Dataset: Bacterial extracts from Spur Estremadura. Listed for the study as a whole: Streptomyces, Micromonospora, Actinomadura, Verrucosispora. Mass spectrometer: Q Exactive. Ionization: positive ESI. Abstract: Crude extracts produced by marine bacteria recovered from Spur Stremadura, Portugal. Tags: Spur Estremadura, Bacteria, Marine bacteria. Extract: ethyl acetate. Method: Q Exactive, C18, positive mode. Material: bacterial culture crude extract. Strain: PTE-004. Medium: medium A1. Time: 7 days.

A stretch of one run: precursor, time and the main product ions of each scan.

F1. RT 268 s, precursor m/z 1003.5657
1003.565	100
493.260	40
551.304	37
533.294	12
609.345	8
91.925	7
219.919	7
644.100	7
653.240	6
591.334	6
463.134	6
369.897	5

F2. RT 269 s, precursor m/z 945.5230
945.524	100
551.304	66
493.263	54
475.252	21
609.343	14
435.222	10
417.212	7
533.289	5
264.990	5
230.812	5
199.095	5
803.885	5
414.752	5
184.072	4

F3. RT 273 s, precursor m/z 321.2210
216.142	100
132.102	74
160.079	6
114.092	5
88.076	4
91.055	3
90.977	3
137.046	3

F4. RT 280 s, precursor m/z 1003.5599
1003.564	100
551.304	54
493.260	37
609.347	27
533.292	12
435.214	10
475.252	10
698.907	5
203.257	5
513.566	5
646.103	5
942.122	5
199.092	5
375.195	5

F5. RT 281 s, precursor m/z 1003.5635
1003.566	100
551.302	63
493.262	38
609.344	31
533.293	12
475.250	10
435.218	9
317.156	9
161.879	7
76.960	7
940.572	6
415.194	6
716.188	6
121.846	6

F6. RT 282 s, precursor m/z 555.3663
408.275	100
175.112	38
392.279	35
161.096	15
189.127	12
147.080	9
245.189	5
164.093	4
203.143	3
119.086	2
105.070	2

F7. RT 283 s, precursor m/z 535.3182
392.279	100
161.096	44
175.112	21
189.127	15
388.230	10
245.190	10
147.080	9
203.143	4
146.081	3
105.070	3
87.045	3
133.102	3
119.086	2
227.180	2

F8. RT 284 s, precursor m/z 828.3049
102.092	100
828.306	18
193.050	10
149.023	10
89.060	4
281.102	3

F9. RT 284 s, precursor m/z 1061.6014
1061.605	100
551.304	45
493.259	18
609.343	17
533.290	8
475.255	6
461.486	5
102.995	4

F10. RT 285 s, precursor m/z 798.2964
798.296	100
149.023	51
193.049	44
89.060	21
116.107	9
281.102	7
237.075	6
133.086	4
308.150	3
177.055	2
264.124	2
115.076	2
473.144	2
544.217	1

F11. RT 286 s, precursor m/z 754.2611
754.269	100
149.023	71
193.049	69
281.102	18
89.060	17
237.075	12
133.086	9
116.107	4
500.193	3
151.021	2
748.963	2
115.076	2
239.735	2
129.838	2

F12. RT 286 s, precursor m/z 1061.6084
1061.607	100
551.305	40
609.345	27
493.262	20
533.291	10
667.382	7
591.333	6
475.249	6
169.047	4
378.333	3

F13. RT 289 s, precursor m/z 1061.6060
1061.606	100
551.303	44
609.345	39
493.263	24
533.291	13
591.336	7
199.093	5
475.249	5
667.386	5
271.151	5
301.160	4
341.214	4

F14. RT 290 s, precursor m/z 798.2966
798.296	100
149.023	50
193.049	45
89.060	21
281.102	11
116.107	7
237.076	5
133.086	4
308.150	4
264.123	3
177.055	2
473.145	1
115.076	1
544.219	1

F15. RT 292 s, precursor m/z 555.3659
408.275	100
392.279	35
161.096	21
175.112	17
189.127	10
147.080	8
245.190	5
164.093	3
203.143	3
105.070	2
133.101	2

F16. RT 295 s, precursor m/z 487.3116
392.279	100
161.096	27
175.112	17
189.127	11
87.045	8
245.190	7
100.076	7
147.080	7
340.226	6
203.143	4
357.259	3
146.081	3
487.317	3
163.112	3

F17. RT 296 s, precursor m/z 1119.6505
1119.650	100
551.303	57
609.344	43
493.262	21
667.383	14
591.332	11
688.706	7
576.299	7
560.439	6
712.277	6
142.812	6
168.043	6
205.061	6
147.928	5

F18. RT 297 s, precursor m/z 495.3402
175.112	100
348.253	92
161.096	40
330.242	37
245.190	30
189.127	20
392.279	16
147.080	11
148.096	9
495.343	5
259.059	5
306.243	4
203.143	4
105.070	4

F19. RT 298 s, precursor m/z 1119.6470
1119.651	100
609.345	52
551.305	52
493.261	25
667.385	23
591.332	12
926.020	8
533.295	8
341.157	8
271.153	7
227.090	6
109.029	6
82.909	6

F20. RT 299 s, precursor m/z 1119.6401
1119.651	100
609.346	39
551.305	38
493.260	17
667.382	17
591.334	11
271.150	8
533.289	8
760.166	5
240.965	5
810.610	5
859.165	5
109.029	5
263.180	4

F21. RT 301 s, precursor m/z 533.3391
344.239	100
175.112	20
533.340	17
161.096	6
231.174	5
237.075	3
282.105	3
189.127	3
238.079	3
155.070	3
147.080	2
281.101	2
454.179	2
343.243	2

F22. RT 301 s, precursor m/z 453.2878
358.255	100
453.292	18
161.096	11
175.112	10
189.127	6
245.190	4
147.080	3
306.241	2

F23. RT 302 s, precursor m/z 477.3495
372.270	100
477.351	66
358.255	28
234.130	13
161.096	12
175.112	7
259.205	7
189.127	6
274.161	6
203.143	4
147.078	3
288.176	3
114.070	3
121.063	3

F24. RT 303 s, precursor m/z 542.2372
542.235	100
164.093	26
395.288	17
177.101	12
394.286	10
393.283	8
176.115	5
175.112	5
504.260	4
135.081	3
161.096	3
162.099	2
220.119	2
206.104	2

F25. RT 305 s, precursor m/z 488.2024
488.202	100
110.060	16
135.080	13
229.080	7
166.086	5
450.227	4
123.068	4
152.070	3
107.049	2
89.060	2
237.075	2
185.055	2
281.102	1
191.107	1

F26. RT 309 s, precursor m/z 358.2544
191.070	100
358.258	42
177.055	41
175.112	14
161.096	13
145.028	12
87.044	6
174.113	5
189.127	5
163.075	4
151.075	4
211.169	4
245.190	3
147.081	3

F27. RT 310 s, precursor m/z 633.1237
179.000	100
397.057	63
116.964	20
160.989	19
309.005	11
358.255	10
134.974	9
353.031	8
335.021	8
193.049	7
633.123	7
176.984	6
222.018	5
205.016	5

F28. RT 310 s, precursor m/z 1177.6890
1177.689	100
609.346	57
551.304	46
149.023	31
667.387	30
493.260	13
725.423	12
89.060	12
150.027	11
649.381	9
399.195	9
591.336	9
475.152	7
474.149	7

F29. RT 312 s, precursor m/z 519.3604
372.270	100
519.360	39
234.129	11
161.096	11
175.112	7
189.127	5
259.205	5
274.160	5
203.143	3
147.080	3
288.176	2
114.072	2
121.065	2

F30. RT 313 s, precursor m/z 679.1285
179.000	100
397.058	77
633.126	16
116.963	15
160.989	13
309.005	10
335.021	9
353.031	8
134.974	8
193.050	7
149.023	6
176.984	5
202.016	5
132.958	3

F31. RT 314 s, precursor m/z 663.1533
381.085	100
163.028	60
293.033	22
311.043	15
145.017	15
181.038	9
249.007	7
119.002	6
337.059	5
100.991	5
319.048	3
186.044	2

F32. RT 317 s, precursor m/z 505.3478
358.255	100
505.351	34
161.096	16
245.190	11
175.112	11
189.127	8
147.080	5
234.129	4
114.072	3
274.161	2

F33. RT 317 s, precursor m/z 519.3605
372.270	100
519.361	45
234.129	14
161.096	12
259.205	9
175.112	6
189.127	6
274.161	5
203.143	4
147.080	4
358.255	4
114.072	4
121.065	4
288.177	3

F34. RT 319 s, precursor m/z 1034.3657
149.023	100
193.049	93
1034.366	47
89.060	34
116.107	18
281.101	10
237.076	9
133.086	8
544.216	4
177.055	4
264.122	4
308.149	3
133.028	3
147.044	3

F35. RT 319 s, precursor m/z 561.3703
372.270	100
561.371	20
161.096	18
414.261	14
274.161	11
175.112	11
288.176	4
189.127	3
259.206	3
203.143	2
234.129	2
371.273	2

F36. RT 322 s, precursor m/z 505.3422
505.338	100
358.255	99
161.096	11
175.112	8
245.190	6
189.127	6
358.307	5
234.130	3
147.080	3

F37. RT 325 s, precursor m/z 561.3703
372.272	100
561.371	21
161.096	14
234.129	12
175.112	10
189.127	6
274.161	6
259.206	6
203.143	4
147.080	3
456.272	3
121.065	3
114.072	3
414.261	3

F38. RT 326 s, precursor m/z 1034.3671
149.023	100
193.049	92
1034.364	56
89.060	33
281.102	26
116.107	16
133.086	9
237.076	9
348.083	4
530.983	4
510.783	4
83.946	4

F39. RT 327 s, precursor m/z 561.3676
372.273	100
561.371	25
161.096	15
234.129	14
175.112	10
456.272	8
189.127	8
259.205	8
203.143	5
274.161	5
147.080	5
414.261	3
121.065	3
114.072	3

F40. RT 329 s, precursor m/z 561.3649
372.260	100
561.371	21
161.096	15
234.129	14
456.272	13
175.112	9
259.205	8
189.127	7
274.161	5
147.080	5
203.143	5
414.261	4
121.065	3
114.072	3

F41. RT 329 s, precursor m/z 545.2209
545.220	100
182.084	20
225.102	12
398.230	10
169.076	9
509.243	6
135.080	3
356.220	3
209.107	3
437.187	2
227.083	1
452.210	1
168.068	1
211.086	1

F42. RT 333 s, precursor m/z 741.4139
358.255	100
741.413	24
175.112	22
161.096	14
189.127	6
245.190	5
357.258	4
288.176	4
274.161	3
147.080	3

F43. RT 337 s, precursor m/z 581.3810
392.279	100
161.096	52
434.290	43
175.112	34
189.127	21
245.190	15
147.080	9
105.070	4
87.045	3
133.101	3
203.143	2
147.117	2
146.082	2
119.086	2

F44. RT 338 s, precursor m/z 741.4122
358.255	100
741.413	25
161.096	16
175.112	10
189.127	8
245.190	6
357.258	5
147.080	4
274.161	4
203.143	2
234.129	2

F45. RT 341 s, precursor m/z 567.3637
378.263	100
161.096	89
420.270	41
175.112	36
392.279	23
231.174	14
147.080	14
189.127	12
87.045	6
358.254	5
105.070	5
151.075	5
133.101	4
165.091	4

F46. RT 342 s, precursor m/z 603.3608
414.261	100
456.272	37
175.112	11
332.258	6
161.096	4
374.269	4
189.127	3
245.190	3

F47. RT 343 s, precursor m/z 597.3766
408.275	100
434.290	27
175.112	26
161.096	20
189.127	10
147.080	7
164.093	6
245.190	5
105.070	3
151.075	2

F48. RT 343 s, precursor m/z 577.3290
434.290	100
175.112	59
161.096	37
189.127	22
388.230	18
147.080	15
245.190	13
203.143	5
105.070	4
87.045	4
119.086	4
147.117	3
151.075	3
133.101	3

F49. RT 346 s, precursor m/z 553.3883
364.284	100
161.096	30
448.305	17
175.112	12
189.127	8
147.080	6
203.143	5
259.205	4
164.093	3
104.071	2
105.070	2

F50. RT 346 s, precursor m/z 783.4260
358.255	100
161.096	17
175.112	17
783.423	12
189.127	7
245.190	6
357.258	6
274.160	4
147.080	4
288.176	3

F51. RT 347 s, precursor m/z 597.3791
408.275	100
161.096	26
434.290	23
175.112	17
189.127	9
147.080	9
164.093	6
245.190	5
105.070	3
203.142	2
119.086	2
133.101	2

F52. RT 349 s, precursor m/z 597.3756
408.275	100
434.290	25
161.096	24
175.112	18
189.127	12
147.080	9
164.093	5
392.279	5
245.190	5
149.023	3
105.070	3
203.143	2

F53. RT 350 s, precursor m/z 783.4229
358.255	100
161.096	17
783.422	13
175.112	10
189.127	8
245.190	7
357.258	6
147.080	4
274.161	3
203.143	2
234.130	2

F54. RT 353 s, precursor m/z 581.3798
394.285	100
393.283	61
436.296	56
161.096	42
162.099	31
392.279	29
175.112	24
435.293	22
176.115	18
147.080	15
189.127	15
190.131	13
148.084	10
246.193	9

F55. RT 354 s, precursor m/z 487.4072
358.255	100
487.407	87
175.112	16
161.096	11
189.127	7
245.190	5
274.161	3
147.080	3
288.176	3
357.258	2

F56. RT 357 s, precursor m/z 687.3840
392.279	100
161.096	48
175.112	38
540.296	27
189.127	17
147.080	13
245.190	10
498.285	5
105.070	4
203.143	4
151.075	4
87.045	4
119.086	3
146.081	3

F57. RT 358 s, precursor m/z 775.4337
350.269	100
175.112	37
161.096	36
392.279	23
189.127	16
670.358	14
147.080	10
245.190	9
628.348	8
87.045	7
426.175	4
203.143	3
374.269	3
130.086	3

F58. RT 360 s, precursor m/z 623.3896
434.290	100
175.112	47
161.096	43
189.127	17
147.080	13
245.190	11
105.070	4
203.143	4
87.044	4
119.086	3
133.101	3
147.117	3
133.065	2
151.075	2

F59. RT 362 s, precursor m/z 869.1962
179.000	100
397.058	75
160.989	17
116.964	17
309.004	10
335.021	9
134.974	8
202.016	7
396.051	7
176.985	6
193.050	5
222.019	5
149.023	5
353.030	5

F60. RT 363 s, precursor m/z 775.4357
350.269	100
161.096	26
175.112	22
670.358	13
189.127	12
147.080	9
245.190	7
414.261	4
87.045	4
104.071	3
392.279	3
203.143	3
105.070	3
426.176	2

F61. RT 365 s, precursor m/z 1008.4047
149.023	100
89.060	72
193.049	67
281.102	40
133.086	34
237.076	23
473.144	14
177.112	8
325.127	8
263.091	5
517.169	4
115.076	4
175.039	3
561.196	3

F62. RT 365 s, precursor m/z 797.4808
392.279	100
161.096	48
175.112	34
650.390	27
189.127	17
147.080	14
372.249	11
245.190	10
203.143	5
87.045	5
105.070	5
448.156	4
133.101	4
608.379	3

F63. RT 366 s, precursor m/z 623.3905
434.290	100
161.096	37
175.112	25
189.127	17
147.080	14
245.190	11
203.143	6
87.045	4
105.070	4
133.101	3
119.086	3
161.132	3
151.075	2
147.117	2

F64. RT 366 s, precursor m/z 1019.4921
358.255	100
161.096	24
175.112	20
189.127	10
357.258	9
245.190	8
147.080	6
274.161	5
1019.493	4
288.176	3
203.142	3

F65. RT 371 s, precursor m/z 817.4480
392.279	100
161.096	43
175.112	31
670.358	24
189.127	17
147.080	13
245.190	11
87.045	6
203.143	5
105.070	4
374.268	4
119.086	4
133.101	3
146.081	3

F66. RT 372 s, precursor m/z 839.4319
414.261	100
448.157	27
692.340	26
161.096	23
175.112	18
319.078	17
189.127	12
434.290	11
332.258	10
374.269	9
171.063	7
245.190	7
147.080	6
650.391	4

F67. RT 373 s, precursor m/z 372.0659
98.985	100
174.992	30
251.000	16
327.008	6
176.989	4
269.267	3

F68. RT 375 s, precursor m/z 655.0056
98.984	100
174.992	31
251.000	14
252.997	7
176.989	6
327.008	3
329.005	3

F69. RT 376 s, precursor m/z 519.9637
98.985	100
139.015	41
174.992	15
268.891	13
77.016	10
358.255	9
81.070	8
286.857	8
268.847	6
288.855	5
270.891	5
250.880	5
308.877	5
175.112	4

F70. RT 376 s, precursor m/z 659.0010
98.984	100
174.992	18
176.989	18
252.997	13
251.000	4
254.994	4
329.005	3
331.002	3
100.989	2

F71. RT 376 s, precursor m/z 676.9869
348.990	100
350.987	99
98.985	23
272.982	21
274.979	11
139.015	7
174.992	5
176.989	4
252.997	4
117.091	2
329.004	2

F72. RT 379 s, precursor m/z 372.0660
98.985	100
174.992	26
251.000	12
176.989	8
327.008	4
252.997	3

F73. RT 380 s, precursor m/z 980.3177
193.050	100
149.023	84
281.102	42
237.076	35
89.060	29
473.145	17
133.086	10
429.118	6
517.170	4
325.128	2

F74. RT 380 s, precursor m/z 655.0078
98.985	100
174.992	32
251.000	15
252.997	7
176.989	6
329.005	3
327.008	3

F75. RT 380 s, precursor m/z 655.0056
98.985	100
174.992	33
251.000	15
252.997	7
176.989	6
329.005	4
327.008	3

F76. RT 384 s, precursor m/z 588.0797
139.015	100
215.023	20
98.985	13
217.020	7
293.028	6
291.031	6
543.021	5
467.013	2
174.992	2

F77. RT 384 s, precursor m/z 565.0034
565.003	100
139.015	98
488.995	58
160.997	30
410.990	26
412.987	25
240.963	20
334.982	20
255.016	18
376.248	18
486.997	18
161.096	18
200.932	17
175.112	17

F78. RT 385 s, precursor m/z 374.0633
98.985	100
261.185	51
174.992	27
252.997	14
177.091	14
176.989	11
329.005	9
251.000	8
163.075	7
191.107	6
205.123	4
114.073	4
149.059	4
175.112	3

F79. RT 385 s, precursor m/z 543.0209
139.015	100
98.985	17
215.023	13
217.020	4
291.031	2

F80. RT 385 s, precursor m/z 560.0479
139.015	100
215.023	18
98.984	15
217.020	6
291.031	5
293.028	5
543.021	2

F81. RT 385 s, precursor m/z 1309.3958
365.121	100
1309.394	47
347.110	40
149.023	39
129.052	32
601.188	31
193.049	26
583.179	22
277.070	14
89.060	10
150.027	7
837.252	7
819.240	7
237.076	6

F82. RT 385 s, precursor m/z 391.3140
346.255	100
233.190	87
114.072	26
163.112	21
149.096	21
220.114	15
98.985	8
374.250	7
261.184	5
149.023	5
177.127	5
391.312	4
234.193	3
135.080	3

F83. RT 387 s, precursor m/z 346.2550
233.190	100
114.072	39
149.096	39
346.255	35
163.112	31
98.985	17
220.114	14
177.127	12
135.080	7
121.065	6
234.193	4
174.992	4
107.049	4
176.989	2

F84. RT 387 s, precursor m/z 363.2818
233.190	100
346.255	97
114.072	33
149.096	27
163.111	21
220.114	16
177.127	8
135.080	5
234.193	4
121.065	3
107.049	2
202.103	2

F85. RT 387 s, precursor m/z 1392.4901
149.023	100
193.050	78
89.060	43
281.102	37
237.075	26
133.086	19
473.144	11
263.092	4
325.128	4
517.168	3
115.076	3
175.038	3
177.112	3
201.055	3

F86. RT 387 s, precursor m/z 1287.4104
149.023	100
193.050	89
281.102	32
237.076	31
89.060	28
473.144	11
133.086	11
517.168	3
263.091	3
325.128	3
709.214	3
115.076	3
175.039	2

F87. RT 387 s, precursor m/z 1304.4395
149.023	100
193.049	81
89.060	34
281.102	31
237.076	27
473.144	14
133.086	12
517.170	4
709.211	4
263.091	3
115.076	3
325.128	2
177.112	2
175.039	2

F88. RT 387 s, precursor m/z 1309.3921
365.121	100
1309.394	47
149.023	35
601.190	31
347.111	29
129.052	27
193.050	24
583.179	21
277.068	18
819.239	9
89.060	8
194.053	7
837.254	7
150.027	6

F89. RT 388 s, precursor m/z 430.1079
98.985	100
174.992	49
251.000	39
135.057	16
385.050	9
311.294	3
309.042	3
77.016	3

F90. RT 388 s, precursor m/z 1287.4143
149.023	100
193.050	90
281.102	36
89.060	33
237.076	33
473.144	14
133.086	12
517.172	4
263.092	3
115.076	3
709.212	3
325.127	3
175.039	3
87.045	2

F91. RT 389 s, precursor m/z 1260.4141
149.023	100
193.050	99
281.102	47
237.076	37
89.060	34
133.086	13
473.144	13
517.169	6
709.211	3
263.092	3
115.076	3
175.039	3
325.127	3
429.118	2
